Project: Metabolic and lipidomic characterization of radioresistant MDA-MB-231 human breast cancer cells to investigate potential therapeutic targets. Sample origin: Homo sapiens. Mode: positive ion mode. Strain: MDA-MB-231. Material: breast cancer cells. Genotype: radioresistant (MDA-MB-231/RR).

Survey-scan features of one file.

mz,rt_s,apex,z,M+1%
786.9,37,1.2e5,-,-
788.9,37,4.9e4,-,-
1010.8,37,6.5e4,-,-
610.7,37,5.0e4,-,-
761.4,37,5.3e4,1,62
819.5,37,5.9e4,-,-
787.6,37,1.0e5,-,-
787.2,38,1.1e5,-,-
585.0,38,5.1e4,-,-
595.1,38,4.6e4,-,-
1010.7,38,7.3e4,-,-
1010.3,38,5.5e4,-,-
804.2,38,6.7e4,-,-
578.3,38,4.2e4,-,-
592.9,38,4.3e4,-,-
788.2,39,6.8e4,-,-
1011.6,39,1.1e5,1,55
760.5,39,9.6e4,-,-
800.8,39,9.8e4,-,-
787.1,40,1.0e5,-,-
1012.5,40,8.7e4,-,-
585.2,40,5.3e4,-,-
786.0,40,4.2e4,-,-
786.3,40,7.4e4,-,-
819.1,40,7.3e4,-,-
1011.3,40,1.2e5,-,-
819.7,41,4.4e4,-,-
506.6,41,9.7e4,-,-
506.6,41,1.2e5,-,-
804.2,42,5.6e4,-,-
760.0,42,4.7e4,-,-
507.6,42,4.4e4,-,-
1010.5,42,6.9e4,-,-
786.8,42,1.1e5,-,-
786.6,42,1.1e5,-,-
803.9,42,7.9e4,-,-
789.0,42,4.6e4,-,-
609.1,42,4.2e4,-,-
578.5,42,4.1e4,-,-
800.3,42,7.6e4,-,-
802.9,42,1.3e5,-,-
801.0,42,9.0e4,-,-
585.4,42,4.7e4,-,-
585.2,42,5.6e4,1,52
610.9,42,4.9e4,-,-
787.2,43,9.6e4,-,-
1009.3,43,5.2e4,-,-
1011.2,43,1.5e5,-,-
786.1,43,7.0e4,-,-
760.6,43,1.1e5,-,-
1010.8,43,9.6e4,-,-
610.7,43,5.5e4,1,60
593.1,43,4.6e4,-,-
1009.2,43,4.2e4,1,100
803.3,43,1.0e5,-,-
507.6,43,5.8e4,-,-
732.7,43,5.7e4,-,-
1013.3,43,6.8e4,-,-
820.2,43,4.3e4,1,53
760.9,44,7.7e4,-,-
585.0,44,5.4e4,-,-
608.8,44,4.8e4,-,-
789.3,44,4.7e4,-,-
804.5,44,6.1e4,-,-
788.7,44,5.4e4,1,57
608.5,44,5.0e4,-,-
592.7,44,5.9e4,-,-
818.7,44,6.8e4,-,-
594.8,44,4.6e4,-,-
594.9,44,5.0e4,-,-
1012.6,45,8.5e4,-,-
506.6,45,1.1e5,-,-
760.5,45,1.1e5,-,-
800.8,45,8.4e4,-,-
801.9,45,7.3e4,-,-
800.4,45,7.2e4,-,-
732.5,45,5.6e4,-,-
1010.6,45,9.1e4,-,-
610.7,45,5.5e4,-,-
786.1,45,5.3e4,-,-
788.1,45,8.3e4,-,-
787.7,45,7.6e4,-,-
799.9,45,4.3e4,-,-
896.5,45,4.2e4,-,-
818.4,46,4.7e4,-,-
819.4,46,6.1e4,-,-
761.7,46,5.1e4,-,-
788.7,46,5.3e4,-,-
761.2,46,5.9e4,-,-
507.6,47,5.6e4,-,-
594.6,47,5.4e4,-,-
802.2,47,8.0e4,-,-
1011.4,47,1.5e5,-,-
760.5,47,9.3e4,-,-
1012.9,47,7.4e4,-,-
819.9,47,4.6e4,-,-
1010.7,47,8.9e4,-,-
585.1,47,5.8e4,-,-
802.5,47,9.6e4,-,-
578.7,48,4.5e4,-,-
804.9,48,4.3e4,-,-
608.9,48,4.2e4,-,-
801.3,48,7.7e4,-,-
818.8,48,7.3e4,-,-
804.0,48,7.0e4,1,47
819.1,48,7.7e4,-,-
609.1,48,4.2e4,-,-
787.4,48,1.0e5,-,-
801.1,49,1.1e5,-,-
762.1,49,4.2e4,-,-
720.4,49,4.9e4,1,68
758.5,49,4.3e4,-,-
760.5,49,1.0e5,1,59
578.5,49,4.4e4,-,-
760.7,49,8.5e4,1,73
802.3,49,8.3e4,-,-
788.2,49,8.5e4,-,-
803.0,50,1.3e5,-,-
1011.0,50,1.2e5,-,-
610.6,50,5.2e4,-,-
800.3,50,7.4e4,-,-
786.1,50,4.9e4,-,-
759.9,50,4.8e4,-,-
1014.2,50,4.1e4,-,-
786.6,50,1.1e5,-,-
818.9,50,8.7e4,-,-
787.3,50,1.0e5,-,-
507.6,50,6.5e4,-,-
789.1,50,5.4e4,-,-
1009.1,50,4.2e4,-,-
1011.6,51,1.3e5,-,-
506.6,51,1.3e5,-,-
786.8,51,1.2e5,-,-
801.4,51,7.5e4,-,-
1011.4,51,1.6e5,-,-
804.3,51,6.9e4,1,56
800.7,51,1.1e5,-,-
592.9,51,4.5e4,-,-
1013.1,51,6.4e4,-,-
1013.5,51,6.2e4,-,-
1010.6,52,6.1e4,-,-
786.0,52,5.3e4,-,-
594.7,52,5.2e4,1,57
804.5,52,5.5e4,-,-
578.4,52,5.4e4,-,-
815.0,52,4.6e4,-,-
804.0,52,7.5e4,-,-
761.9,52,4.9e4,-,-
802.7,52,1.2e5,-,-
787.4,52,9.7e4,-,-
732.6,52,5.5e4,-,-
720.4,52,4.6e4,-,-
1012.4,53,1.2e5,-,-
801.8,53,6.7e4,-,-
610.8,53,5.1e4,-,-
593.0,53,4.9e4,-,-
585.2,53,6.2e4,-,-
787.0,53,1.2e5,-,-
761.5,53,6.8e4,-,-
1009.3,53,4.5e4,-,-
1011.5,53,1.5e5,-,-
800.9,53,9.7e4,1,73
608.0,53,4.2e4,-,-
609.2,54,5.2e4,-,-
819.0,54,7.4e4,-,-
585.0,54,5.5e4,-,-
732.7,54,5.3e4,1,39
760.6,54,9.9e4,-,-
594.7,54,5.2e4,-,-
760.1,54,5.1e4,-,-
732.5,54,5.7e4,-,-
720.3,55,4.7e4,-,-
734.6,55,4.2e4,-,-
801.7,55,6.6e4,-,-
800.3,55,5.3e4,-,-
786.7,56,1.1e5,-,-
1011.2,56,1.5e5,-,-
1013.3,56,6.9e4,-,-
1009.4,56,4.5e4,-,-
802.9,56,1.2e5,-,-
819.0,56,8.1e4,-,-
788.5,56,6.2e4,-,-
786.0,56,5.9e4,-,-
804.5,56,5.6e4,-,-
818.2,56,4.6e4,-,-
506.7,56,1.3e5,-,-
610.2,56,4.4e4,-,-
594.4,56,4.3e4,-,-
1010.9,57,1.4e5,-,-
1012.4,57,1.1e5,-,-
820.2,57,4.5e4,-,-
1012.0,57,1.3e5,-,-
592.8,57,4.4e4,-,-
1010.3,57,5.3e4,-,-
595.0,57,5.1e4,1,53
578.7,58,5.3e4,-,-
760.7,58,9.6e4,1,58
800.6,58,7.5e4,-,-
507.6,58,6.2e4,-,-
787.1,58,1.2e5,-,-
805.2,58,4.2e4,-,-
1011.9,58,8.7e4,-,-
595.1,58,4.2e4,-,-
788.2,58,7.7e4,1,65
760.1,59,6.1e4,-,-
506.6,59,1.3e5,-,-
608.7,59,4.8e4,-,-
818.8,59,7.0e4,-,-
611.0,59,5.1e4,-,-
1009.6,59,4.5e4,-,-
801.7,59,6.4e4,-,-
507.6,59,5.7e4,-,-
720.4,59,4.3e4,-,-
585.2,59,5.2e4,-,-
786.5,60,1.2e5,-,-
800.6,60,9.0e4,-,-
1012.1,60,9.0e4,1,76
803.6,60,6.4e4,-,-
761.4,60,6.5e4,-,-
563.2,60,4.5e4,-,-
585.1,60,5.3e4,-,-
532.1,60,4.2e4,-,-
1010.8,60,9.2e4,-,-
1013.5,61,6.1e4,-,-
760.1,61,6.1e4,-,-
592.6,61,4.4e4,-,-
761.5,61,5.8e4,-,-
787.7,61,7.2e4,-,-
788.8,61,6.2e4,-,-
804.7,61,4.5e4,-,-
609.1,61,5.3e4,-,-
803.9,62,7.7e4,-,-
584.7,62,4.2e4,-,-
1012.7,62,9.5e4,-,-
732.6,62,4.2e4,-,-
594.8,62,4.8e4,-,-
1010.3,62,4.9e4,-,-
787.1,63,1.3e5,-,-
803.0,63,1.2e5,-,-
819.3,63,5.9e4,-,-
785.9,63,5.0e4,-,-
786.7,63,1.2e5,-,-
761.7,63,5.2e4,-,-
787.6,63,1.0e5,-,-
1011.5,63,1.5e5,-,-
802.2,63,9.5e4,-,-
801.5,63,7.0e4,-,-
817.1,63,4.7e4,-,-
1010.9,64,1.2e5,-,-
732.5,64,6.0e4,-,-
1012.5,64,1.0e5,-,-
608.8,64,4.7e4,-,-
578.3,64,4.2e4,-,-
804.0,64,7.7e4,-,-
819.5,64,6.1e4,-,-
818.1,64,4.4e4,-,-
801.2,64,9.2e4,-,-
1009.3,64,4.2e4,-,-
585.2,64,6.3e4,-,-
608.7,64,4.6e4,-,-
1012.3,64,1.2e5,1,45
720.3,64,5.4e4,1,50
789.3,64,4.2e4,-,-
760.5,64,1.1e5,-,-
800.4,64,7.5e4,-,-
610.8,65,4.5e4,-,-
818.9,65,7.6e4,-,-
578.8,65,4.6e4,-,-
610.8,65,5.6e4,-,-
1013.4,65,7.6e4,-,-
507.6,65,5.6e4,-,-
820.2,66,5.5e4,-,-
1011.2,66,1.5e5,-,-
786.2,66,6.4e4,-,-
609.8,66,4.3e4,-,-
1010.2,66,5.0e4,-,-
760.5,66,8.9e4,-,-
594.2,66,4.4e4,-,-
895.6,66,4.3e4,-,-
803.9,66,6.6e4,-,-
594.8,66,5.9e4,1,47
585.5,66,4.5e4,-,-
578.7,66,4.8e4,-,-
507.5,67,5.2e4,-,-
732.5,67,5.5e4,-,-
786.6,67,1.1e5,-,-
760.6,67,1.1e5,-,-
800.1,67,5.5e4,-,-
1012.6,67,1.1e5,-,-
1012.2,67,1.2e5,-,-
788.6,67,6.9e4,-,-
762.0,67,4.3e4,1,58
507.7,68,5.0e4,-,-
584.8,68,4.2e4,-,-
594.3,68,5.4e4,-,-
608.7,68,4.7e4,-,-
788.8,68,6.2e4,-,-
1010.5,68,5.7e4,-,-
611.0,68,5.8e4,-,-
594.9,68,5.1e4,-,-
787.3,68,1.2e5,-,-
786.0,68,4.9e4,-,-
732.7,68,4.4e4,-,-
818.3,69,5.9e4,-,-
800.8,69,1.0e5,-,-
608.6,69,4.8e4,-,-
609.0,69,4.3e4,-,-
758.5,69,4.7e4,-,-
720.3,69,4.7e4,1,57
788.1,69,8.1e4,-,-
1010.7,69,8.1e4,-,-
786.0,69,6.3e4,-,-
820.0,69,5.0e4,-,-
506.6,69,1.2e5,-,-
720.3,69,4.5e4,-,-
585.0,70,5.0e4,-,-
802.8,70,1.3e5,-,-
786.8,70,1.2e5,-,-
801.8,70,8.5e4,-,-
804.2,70,7.9e4,-,-
578.6,70,4.3e4,-,-
761.2,70,7.4e4,-,-
819.2,70,7.3e4,-,-
760.5,70,9.7e4,1,69
507.6,70,5.2e4,-,-
819.8,70,5.3e4,-,-
1012.4,70,1.0e5,-,-
787.5,71,8.1e4,-,-
804.2,71,7.3e4,-,-
1009.4,71,4.7e4,-,-
819.9,71,4.7e4,-,-
802.0,71,8.1e4,-,-
592.9,71,4.2e4,-,-
758.7,71,4.2e4,-,-
800.9,71,9.9e4,-,-
788.3,71,6.6e4,-,-
818.4,71,5.0e4,-,-
802.7,71,1.2e5,-,-
610.7,72,5.2e4,-,-
611.2,72,4.7e4,-,-
803.1,72,1.3e5,-,-
1011.2,72,1.4e5,-,-
578.5,72,4.5e4,-,-
819.3,72,5.3e4,-,-
817.2,72,4.4e4,-,-
760.7,72,8.9e4,1,68
594.7,72,5.4e4,-,-
1010.2,72,5.0e4,-,-
532.2,72,4.3e4,1,44
1009.1,72,4.2e4,-,-
1013.4,73,6.4e4,-,-
1010.4,73,5.6e4,-,-
592.6,73,4.4e4,-,-
732.5,73,5.4e4,1,61
788.4,73,5.9e4,-,-
800.7,73,9.2e4,-,-
507.7,74,4.4e4,-,-
786.3,74,8.7e4,-,-
759.9,74,5.1e4,-,-
760.6,74,1.1e5,1,54
804.5,74,5.2e4,-,-
820.2,74,4.7e4,1,60
578.6,74,4.9e4,-,-
1010.6,74,8.1e4,-,-
611.1,74,4.4e4,-,-
801.7,74,6.9e4,-,-
585.4,74,5.1e4,-,-
611.0,74,4.9e4,-,-
832.3,75,4.5e4,-,-
803.8,75,6.6e4,-,-
786.9,75,1.0e5,-,-
609.0,75,4.3e4,-,-
801.2,75,8.3e4,-,-
759.9,75,5.4e4,-,-
594.7,75,4.8e4,-,-
801.0,75,8.9e4,-,-
507.5,75,6.0e4,-,-
819.4,76,5.8e4,-,-
801.3,76,8.7e4,-,-
592.8,76,5.7e4,-,-
732.5,76,5.3e4,-,-
594.6,76,4.5e4,-,-
1011.6,76,1.4e5,-,-
818.8,76,7.6e4,-,-
800.1,76,4.7e4,-,-
801.8,77,7.8e4,-,-
1013.0,77,7.1e4,-,-
720.4,77,5.1e4,-,-
1011.2,77,1.6e5,-,-
760.5,77,1.1e5,1,52
1009.2,77,4.9e4,-,-
720.5,77,4.8e4,-,-
506.6,77,1.3e5,-,-
761.0,77,5.8e4,-,-
610.5,78,6.0e4,-,-
585.1,78,5.7e4,-,-
820.0,78,4.6e4,-,-
1011.5,78,1.4e5,-,-
563.2,78,4.2e4,-,-
720.6,78,4.9e4,1,71
